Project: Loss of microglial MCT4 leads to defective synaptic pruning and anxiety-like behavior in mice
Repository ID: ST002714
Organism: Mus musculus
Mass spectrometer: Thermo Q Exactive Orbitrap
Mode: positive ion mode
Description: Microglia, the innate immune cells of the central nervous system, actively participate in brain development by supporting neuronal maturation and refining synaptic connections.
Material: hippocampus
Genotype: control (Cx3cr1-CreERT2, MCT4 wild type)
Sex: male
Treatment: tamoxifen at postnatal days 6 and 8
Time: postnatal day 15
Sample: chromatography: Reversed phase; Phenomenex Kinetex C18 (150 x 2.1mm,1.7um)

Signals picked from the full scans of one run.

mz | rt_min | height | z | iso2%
120.015 | 4.14 | 6.2e4 | - | -
294.863 | 4.14 | 5.5e4 | - | -
173.956 | 4.14 | 5.4e4 | - | -
70.065 | 4.14 | 5.3e4 | - | -
118.065 | 4.14 | 4.8e4 | - | -
243.017 | 4.14 | 4.6e4 | - | -
167.982 | 4.15 | 1.7e5 | - | -
236.957 | 4.15 | 8.0e4 | - | -
190.993 | 4.15 | 2.3e5 | - | -
238.928 | 4.15 | 1.8e5 | - | -
260.011 | 4.15 | 1.2e5 | - | -
170.981 | 4.15 | 1.1e5 | - | -
201.991 | 4.15 | 1.1e5 | - | -
124.041 | 4.15 | 7.1e4 | - | -
153.128 | 4.15 | 3.6e4 | - | -
110.023 | 4.16 | 5.1e5 | - | -
115.964 | 4.16 | 3.8e5 | - | -
72.081 | 4.16 | 3.4e5 | - | -
200.991 | 4.16 | 2.9e5 | - | -
127.967 | 4.16 | 2.8e5 | - | -
276.897 | 4.16 | 2.3e5 | - | -
139.999 | 4.16 | 1.1e5 | - | -
242.983 | 4.16 | 9.4e4 | - | -
241.998 | 4.16 | 8.9e4 | - | -
183.982 | 4.16 | 8.0e4 | - | -
251.959 | 4.16 | 7.8e4 | - | -
167.020 | 4.16 | 7.0e4 | - | -
230.983 | 4.16 | 6.1e4 | - | -
302.896 | 4.16 | 5.7e4 | - | -
141.051 | 4.16 | 5.1e4 | - | -
188.979 | 4.16 | 4.8e4 | - | -
198.011 | 4.16 | 4.5e4 | - | -
217.999 | 4.16 | 1.5e5 | - | -
183.986 | 4.16 | 1.5e5 | - | -
303.884 | 4.17 | 8.5e4 | - | -
208.944 | 4.17 | 6.8e4 | - | -
275.889 | 4.17 | 5.2e4 | - | -
110.017 | 4.17 | 2.8e5 | - | -
159.965 | 4.17 | 1.2e5 | - | -
235.960 | 4.17 | 7.2e4 | - | -
129.954 | 4.17 | 7.1e4 | - | -
404.816 | 4.17 | 6.4e4 | - | -
89.011 | 4.17 | 5.8e4 | - | -
82.022 | 4.18 | 2.9e5 | - | -
117.935 | 4.18 | 9.3e4 | - | -
112.956 | 4.18 | 7.0e4 | - | -
173.079 | 4.18 | 5.3e4 | - | -
221.994 | 4.18 | 4.7e4 | - | -
149.024 | 4.18 | 4.5e4 | - | -
236.939 | 4.18 | 4.7e5 | - | -
70.013 | 4.18 | 4.2e5 | - | -
115.964 | 4.18 | 3.6e5 | - | -
210.933 | 4.18 | 1.1e5 | - | -
211.968 | 4.18 | 8.0e4 | - | -
139.999 | 4.18 | 7.2e4 | - | -
76.076 | 4.18 | 5.7e4 | - | -
258.983 | 4.18 | 3.4e4 | - | -
90.507 | 4.19 | 4.4e5 | - | -
304.892 | 4.19 | 3.6e5 | - | -
288.920 | 4.19 | 1.8e5 | - | -
193.974 | 4.19 | 1.5e5 | - | -
260.924 | 4.19 | 1.4e5 | - | -
209.970 | 4.19 | 1.3e5 | - | -
200.985 | 4.19 | 1.0e5 | - | -
113.968 | 4.19 | 9.3e4 | - | -
182.979 | 4.19 | 8.7e4 | - | -
192.056 | 4.19 | 6.0e4 | - | -
231.971 | 4.19 | 5.4e4 | - | -
167.977 | 4.19 | 5.0e4 | - | -
366.865 | 4.19 | 4.9e4 | - | -
181.029 | 4.19 | 4.8e4 | - | -
97.076 | 4.19 | 4.8e4 | - | -
190.003 | 4.19 | 4.8e4 | - | -
142.991 | 4.19 | 3.9e4 | - | -
68.993 | 4.19 | 5.5e5 | - | -
156.966 | 4.19 | 2.6e5 | - | -
184.961 | 4.19 | 1.2e5 | - | -
187.960 | 4.19 | 8.1e4 | - | -
145.000 | 4.19 | 5.2e4 | - | -
143.082 | 4.19 | 4.2e4 | - | -
112.520 | 4.20 | 1.8e5 | - | -
111.537 | 4.20 | 8.0e4 | - | -
115.017 | 4.20 | 4.3e4 | - | -
204.967 | 4.21 | 1.8e5 | - | -
127.023 | 4.21 | 9.2e4 | - | -
255.232 | 4.21 | 5.3e4 | - | -
97.065 | 4.21 | 5.3e4 | - | -
227.201 | 4.21 | 5.0e4 | - | -
67.996 | 4.21 | 4.5e4 | - | -
108.518 | 4.22 | 3.8e4 | - | -
172.994 | 4.22 | 3.6e4 | - | -
120.015 | 4.22 | 3.7e4 | - | -
164.136 | 4.23 | 6.9e4 | - | -
215.983 | 4.23 | 8.6e4 | - | -
110.031 | 4.23 | 4.5e4 | - | -
180.472 | 4.23 | 4.4e4 | - | -
169.009 | 4.24 | 4.5e4 | - | -
107.031 | 4.24 | 3.9e4 | - | -
187.127 | 4.24 | 3.4e4 | - | -
237.955 | 4.25 | 4.4e4 | - | -
184.990 | 4.25 | 4.2e4 | - | -
154.984 | 4.25 | 2.5e5 | - | -
167.006 | 4.25 | 5.5e4 | - | -
180.160 | 4.25 | 5.2e4 | - | -
143.082 | 4.25 | 4.5e4 | - | -
100.112 | 4.25 | 4.0e4 | - | -
148.954 | 4.25 | 3.4e4 | - | -
115.964 | 4.26 | 3.9e5 | - | -
131.977 | 4.26 | 6.1e4 | - | -
196.994 | 4.26 | 5.1e4 | - | -
128.971 | 4.26 | 4.7e4 | - | -
137.096 | 4.26 | 3.9e4 | - | -
236.995 | 4.26 | 3.5e4 | - | -
113.007 | 4.27 | 7.6e4 | - | -
172.996 | 4.27 | 7.0e4 | - | -
172.153 | 4.27 | 4.9e4 | - | -
118.065 | 4.27 | 4.0e4 | - | -
230.962 | 4.27 | 3.9e4 | - | -
169.123 | 4.27 | 3.7e4 | - | -
68.993 | 4.27 | 4.0e5 | - | -
110.017 | 4.28 | 2.6e5 | - | -
138.991 | 4.28 | 1.0e5 | - | -
97.076 | 4.28 | 3.5e4 | - | -
183.138 | 4.29 | 3.4e4 | - | -
133.975 | 4.29 | 1.0e5 | - | -
112.520 | 4.29 | 9.2e4 | - | -
129.959 | 4.29 | 4.1e4 | - | -
183.986 | 4.30 | 1.2e5 | - | -
153.128 | 4.30 | 3.6e4 | - | -
115.964 | 4.30 | 3.6e5 | - | -
139.497 | 4.30 | 4.3e4 | - | -
110.009 | 4.30 | 3.6e4 | - | -
323.888 | 4.30 | 3.3e4 | - | -
154.985 | 4.31 | 2.2e5 | - | -
138.991 | 4.31 | 7.4e4 | - | -
127.972 | 4.31 | 5.0e4 | - | -
131.011 | 4.31 | 4.1e4 | - | -
155.001 | 4.32 | 4.5e4 | - | -
110.016 | 4.33 | 2.8e5 | - | -
160.966 | 4.33 | 4.0e4 | - | -
119.957 | 4.33 | 4.0e4 | - | -
124.041 | 4.33 | 3.9e4 | - | -
241.216 | 4.33 | 3.5e4 | - | -
536.165 | 4.33 | 3.1e4 | - | -
110.017 | 4.34 | 1.9e5 | - | -
133.975 | 4.34 | 9.1e4 | - | -
157.029 | 4.34 | 4.9e4 | - | -
112.510 | 4.34 | 3.7e4 | - | -
94.521 | 4.34 | 3.3e4 | - | -
132.066 | 4.34 | 3.2e4 | - | -
121.101 | 4.35 | 3.9e4 | - | -
180.472 | 4.35 | 3.5e4 | - | -
143.107 | 4.35 | 2.8e4 | - | -
100.029 | 4.35 | 4.4e4 | - | -
190.988 | 4.35 | 4.3e4 | - | -
307.083 | 4.35 | 4.2e4 | - | -
142.027 | 4.37 | 4.1e4 | - | -
126.537 | 4.38 | 5.1e4 | - | -
129.091 | 4.38 | 3.3e4 | - | -
285.893 | 4.38 | 2.9e4 | - | -
125.038 | 4.39 | 3.6e4 | - | -
113.960 | 4.41 | 1.4e5 | - | -
98.509 | 4.41 | 1.3e5 | - | -
182.977 | 4.41 | 1.0e5 | - | -
112.520 | 4.41 | 5.8e4 | - | -
282.905 | 4.41 | 4.7e4 | - | -
172.996 | 4.41 | 3.5e4 | - | -
110.009 | 4.41 | 3.4e4 | - | -
230.983 | 4.41 | 2.9e4 | - | -
154.985 | 4.41 | 1.2e5 | - | -
182.977 | 4.41 | 6.7e4 | - | -
201.973 | 4.41 | 5.1e4 | - | -
142.978 | 4.41 | 4.8e4 | - | -
417.847 | 4.41 | 4.5e4 | - | -
170.961 | 4.41 | 3.4e4 | - | -
124.957 | 4.41 | 3.0e4 | - | -
133.927 | 4.41 | 2.8e4 | - | -
181.084 | 4.42 | 3.0e4 | - | -
125.972 | 4.42 | 4.0e4 | - | -
269.921 | 4.42 | 3.2e4 | - | -
131.082 | 4.42 | 3.1e4 | - | -
197.154 | 4.42 | 3.1e4 | - | -
391.284 | 4.43 | 3.6e4 | - | -
326.920 | 4.43 | 3.3e4 | - | -
149.988 | 4.43 | 3.2e4 | - | -
98.071 | 4.43 | 2.9e4 | - | -
169.008 | 4.43 | 2.7e4 | - | -
127.982 | 4.43 | 2.7e4 | - | -
215.983 | 4.43 | 4.9e4 | - | -
144.024 | 4.43 | 3.6e4 | - | -
318.908 | 4.43 | 3.5e4 | - | -
163.940 | 4.43 | 3.5e4 | - | -
173.117 | 4.43 | 3.3e4 | - | -
93.024 | 4.43 | 2.9e4 | - | -
131.979 | 4.44 | 4.3e4 | - | -
184.486 | 4.44 | 4.0e4 | - | -
191.935 | 4.44 | 3.9e4 | - | -
109.065 | 4.44 | 3.0e4 | - | -
165.994 | 4.44 | 2.9e4 | - | -
115.029 | 4.45 | 5.0e4 | - | -
